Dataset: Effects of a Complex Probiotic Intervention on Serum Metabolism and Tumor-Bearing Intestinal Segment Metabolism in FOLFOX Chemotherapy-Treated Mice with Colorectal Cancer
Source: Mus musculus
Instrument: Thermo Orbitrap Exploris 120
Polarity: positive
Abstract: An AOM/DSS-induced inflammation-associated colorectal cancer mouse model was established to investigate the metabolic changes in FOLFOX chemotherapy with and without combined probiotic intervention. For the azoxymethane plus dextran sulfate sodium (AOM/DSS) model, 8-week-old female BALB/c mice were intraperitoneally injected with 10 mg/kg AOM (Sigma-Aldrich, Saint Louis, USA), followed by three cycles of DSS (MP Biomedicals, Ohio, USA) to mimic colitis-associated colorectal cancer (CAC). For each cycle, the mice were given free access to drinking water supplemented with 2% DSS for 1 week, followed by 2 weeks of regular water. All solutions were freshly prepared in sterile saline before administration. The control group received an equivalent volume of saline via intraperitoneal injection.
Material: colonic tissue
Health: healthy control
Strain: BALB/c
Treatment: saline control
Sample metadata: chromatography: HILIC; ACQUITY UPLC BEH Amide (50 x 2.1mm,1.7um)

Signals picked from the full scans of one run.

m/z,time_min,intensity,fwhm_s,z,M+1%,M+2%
246.156,3.45,4.6e5,9,-,-,-
453.927,3.45,4.5e5,3,-,-,-
389.974,3.45,4.4e5,3,-,-,-
241.999,3.45,4.3e5,3,-,-,-
227.139,3.45,4.2e5,3,-,-,-
415.914,3.45,4.0e5,3,-,-,-
477.889,3.45,3.8e5,3,-,-,-
174.148,3.45,3.0e5,3,-,-,-
210.133,3.45,2.9e5,6,-,-,-
645.879,3.45,2.8e5,3,-,-,-
561.897,3.45,2.8e5,3,-,-,-
499.896,3.45,2.7e5,3,-,-,-
276.166,3.45,2.4e5,9,-,-,-
583.879,3.45,2.4e5,3,-,-,-
355.018,3.45,2.3e5,3,-,-,-
667.861,3.45,2.3e5,3,-,-,-
331.932,3.46,2.4e6,4,-,-,-
265.960,3.46,1.6e6,3,-,-,-
129.066,3.46,1.6e6,7,-,-,-
307.971,3.46,1.4e6,3,-,-,-
120.003,3.46,1.3e6,4,-,-,-
288.203,3.46,9.3e5,3,-,-,-
133.074,3.46,9.3e5,7,-,-,-
76.039,3.46,8.1e5,6,-,-,-
182.092,3.46,6.9e5,4,-,-,-
202.006,3.46,5.7e5,3,-,-,-
227.114,3.46,5.0e5,13,-,-,-
243.109,3.46,4.1e5,13,-,-,-
186.149,3.46,4.0e5,4,-,-,-
230.124,3.46,4.0e5,8,-,-,-
539.915,3.46,3.8e5,3,-,-,-
261.144,3.46,3.4e5,4,-,-,-
347.204,3.46,3.3e5,13,-,-,-
322.981,3.46,3.1e5,2,-,-,-
519.899,3.46,3.0e5,3,-,-,-
350.937,3.46,2.7e5,4,-,-,-
225.967,3.46,2.5e5,3,-,-,-
477.914,3.46,2.4e5,3,-,-,-
244.094,3.47,9.4e5,3,-,-,-
160.097,3.47,9.0e5,11,-,-,-
